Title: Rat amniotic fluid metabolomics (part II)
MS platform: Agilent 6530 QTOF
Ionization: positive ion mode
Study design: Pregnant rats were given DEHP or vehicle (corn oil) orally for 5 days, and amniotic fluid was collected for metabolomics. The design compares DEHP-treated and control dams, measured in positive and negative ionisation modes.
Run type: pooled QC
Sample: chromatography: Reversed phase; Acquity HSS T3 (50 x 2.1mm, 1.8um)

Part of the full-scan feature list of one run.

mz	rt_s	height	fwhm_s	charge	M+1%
170.989	581	2.0e3	14	-	-
222.959	582	2.1e3	71	-	-
184.992	589	3.6e3	11	-	-
168.985	590	1.9e3	78	-	-
186.992	591	2.0e3	12	-	-
127.985	592	3.1e3	107	-	-
199.131	593	2.5e3	5	-	-
85.043	595	2.9e3	5	-	-
140.068	595	2.3e3	104	-	-
471.198	596	7.8e3	7	1	22
170.990	597	2.3e3	59	-	-
313.199	597	1.9e3	5	-	-
475.327	599	5.7e3	6	1	25
163.132	603	4.4e3	5	-	-
230.145	606	5.3e3	6	-	-
291.113	606	4.6e3	6	-	-
525.289	606	3.6e3	4	1	29
197.081	606	3.1e3	4	-	-
184.993	609	3.8e3	22	-	-
209.082	611	2.4e3	3	-	-
207.159	613	9.2e3	6	1	13
73.065	613	3.0e3	5	-	-
291.113	613	7.2e3	5	1	14
131.106	614	5.1e3	5	-	-
123.057	614	4.3e3	6	-	-
136.042	614	2.0e3	20	-	-
151.036	618	2.8e3	17	-	-
131.106	622	4.9e3	5	-	-
207.159	622	8.8e3	5	-	-
291.113	622	5.7e3	5	-	-
123.057	623	3.8e3	5	-	-
73.066	623	3.6e3	5	-	-
186.993	624	2.3e3	4	-	-
73.066	630	2.8e3	4	-	-
213.161	631	2.7e3	5	-	-
184.993	635	3.8e3	17	-	-
136.040	636	2.2e3	3	-	-
195.067	636	2.0e3	4	-	-
186.992	638	2.1e3	9	-	-
179.104	638	6.4e3	5	1	13
149.059	639	5.8e3	5	1	17
211.097	639	4.3e3	7	-	-
269.136	639	2.4e3	9	-	-
168.984	639	2.1e3	50	-	-
213.108	640	1.9e3	7	-	-
285.095	640	3.5e3	6	-	-
569.314	642	2.3e3	5	-	-
145.954	642	1.9e3	11	-	-
247.095	642	6.3e3	5	-	-
211.095	645	9.2e3	6	1	14
134.547	645	3.0e3	5	-	-
227.060	646	2.2e3	6	-	-
185.117	646	2.0e3	8	-	-
171.102	646	3.2e3	6	-	-
213.111	650	1.9e3	5	-	-
186.993	651	2.1e3	42	-	-
116.985	656	3.7e3	95	-	-
170.990	657	2.0e3	19	-	-
144.985	657	2.1e3	10	-	-
136.044	661	1.9e3	12	-	-
151.037	663	2.2e3	39	-	-
209.095	663	2.5e3	4	-	-
227.126	666	3.5e3	8	1	16
249.112	667	2.4e3	4	-	-
139.966	669	2.1e3	81	-	-
137.523	669	1.1e4	5	-	-
117.006	669	5.4e3	6	-	-
279.019	669	4.8e3	5	1	15
411.106	669	2.8e3	4	-	-
138.028	669	2.3e3	7	-	-
116.069	672	2.0e3	86	-	-
186.995	674	1.9e3	6	-	-
145.956	679	2.0e3	69	-	-
229.141	680	5.5e3	5	-	-
168.987	680	2.1e3	10	-	-
149.005	684	2.1e3	5	-	-
186.994	687	2.3e3	14	-	-
186.990	691	2.2e3	6	-	-
588.409	692	2.9e3	6	1	32
168.985	692	2.5e3	61	-	-
310.201	692	2.0e3	6	-	-
310.204	692	2.2e3	5	-	-
211.099	693	3.1e3	4	-	-
333.143	694	3.9e3	6	-	-
211.095	694	3.0e3	4	-	-
136.041	695	2.1e3	5	-	-
213.066	700	5.9e3	5	1	13
191.085	701	3.2e3	5	-	-
277.048	702	2.5e3	5	-	-
170.989	702	2.3e3	23	-	-
140.068	706	2.2e3	145	-	-
136.041	707	2.0e3	4	-	-
361.140	713	5.6e3	5	1	21
170.989	714	2.0e3	19	-	-
194.118	714	4.0e3	451	-	-
99.972	716	2.1e3	5	-	-
195.104	716	2.4e3	8	-	-
136.041	717	2.2e3	21	-	-
227.126	717	3.6e3	7	-	-
184.991	721	4.8e3	75	-	-
333.145	721	3.8e3	5	1	21
136.044	724	1.9e3	8	-	-
355.128	730	3.4e3	7	1	25
140.989	730	2.1e3	4	-	-
301.120	731	3.0e3	7	1	20
290.141	734	2.5e3	6	-	-
140.992	735	2.2e3	8	-	-
195.106	736	2.0e3	4	-	-
139.966	737	2.4e3	54	-	-
168.985	737	2.9e3	39	-	-
170.989	740	2.0e3	25	-	-
222.960	742	2.4e3	157	-	-
140.987	742	2.0e3	4	-	-
186.992	743	2.5e3	15	-	-
149.004	746	2.7e3	256	-	-
173.978	747	2.0e3	54	-	-
222.960	752	2.2e3	30	-	-
186.994	753	2.7e3	6	-	-
144.983	754	2.2e3	23	-	-
222.146	754	3.2e3	7	-	-
254.173	755	3.7e3	6	-	-
144.985	763	2.4e3	25	-	-
143.032	765	2.8e3	45	-	-
140.993	766	2.1e3	4	-	-
170.987	771	2.0e3	3	-	-
718.869	773	2.1e3	5	2	100
166.086	774	2.3e3	8	-	-
140.993	780	2.2e3	23	-	-
186.988	782	2.7e3	4	-	-
139.965	785	2.1e3	9	-	-
151.036	786	2.2e3	124	-	-
563.199	787	2.2e3	7	1	29
166.087	789	3.2e3	6	-	-
203.104	791	2.1e3	6	-	-
170.990	792	2.1e3	29	-	-
139.968	793	2.2e3	16	-	-
151.037	796	2.1e3	20	-	-
140.989	796	2.0e3	6	-	-
200.025	799	2.2e3	107	-	-
293.151	801	3.4e3	3	-	-
333.133	802	6.2e3	5	1	16
136.041	804	2.0e3	10	-	-
168.984	805	3.0e3	70	-	-
143.997	806	4.5e3	3	-	-
186.991	806	2.8e3	85	-	-
315.136	806	1.9e3	5	-	-
143.032	807	2.5e3	17	-	-
151.039	808	2.0e3	11	-	-
170.989	810	1.9e3	10	-	-
140.989	810	2.3e3	5	-	-
136.041	810	2.0e3	8	-	-
347.161	811	6.9e3	5	1	23
236.073	812	6.3e3	4	-	-
214.091	812	2.1e3	5	-	-
222.959	813	2.2e3	47	-	-
483.246	813	1.9e3	5	-	-
631.009	814	1.1e4	5	3	104
482.996	814	2.3e3	6	2	77
173.978	816	2.0e3	9	-	-
151.036	818	2.0e3	18	-	-
140.988	819	2.2e3	7	-	-
185.117	825	5.2e3	5	1	15
141.554	825	2.1e3	6	-	-
140.993	826	2.4e3	13	-	-
145.957	826	2.4e3	7	-	-
139.966	829	2.8e3	32	-	-
149.002	829	2.2e3	4	-	-
116.028	830	2.0e3	197	-	-
129.024	832	2.3e3	10	-	-
261.111	835	3.3e3	5	1	16
222.960	837	2.2e3	28	-	-
139.967	837	2.3e3	9	-	-
347.162	838	7.0e3	5	1	23
186.990	840	3.0e3	19	-	-
271.151	841	2.0e3	9	-	-
140.988	841	2.5e3	10	-	-
129.024	841	2.0e3	9	-	-
136.042	842	2.1e3	26	-	-
170.990	842	2.1e3	47	-	-
315.133	844	3.1e3	8	1	25
200.025	849	2.3e3	57	-	-
155.107	850	4.1e3	7	1	14
187.133	850	3.8e3	6	-	-
170.988	851	1.9e3	4	-	-
345.206	853	5.6e3	5	1	26
214.918	853	2.0e3	59	-	-
367.191	853	2.1e3	5	1	31
156.990	861	1.9e3	20	-	-
213.146	864	6.5e3	5	-	-
129.026	864	2.2e3	8	-	-
140.987	865	2.6e3	5	-	-
315.133	868	3.2e3	3	1	17
140.962	869	2.1e3	8	-	-
214.181	869	9.2e3	6	1	18
237.161	870	3.1e3	7	-	-
461.149	872	1.1e4	5	1	24
209.117	872	8.7e3	5	-	-
331.205	872	6.8e3	6	1	20
377.197	872	6.7e3	5	1	26
394.223	872	2.6e3	5	1	24
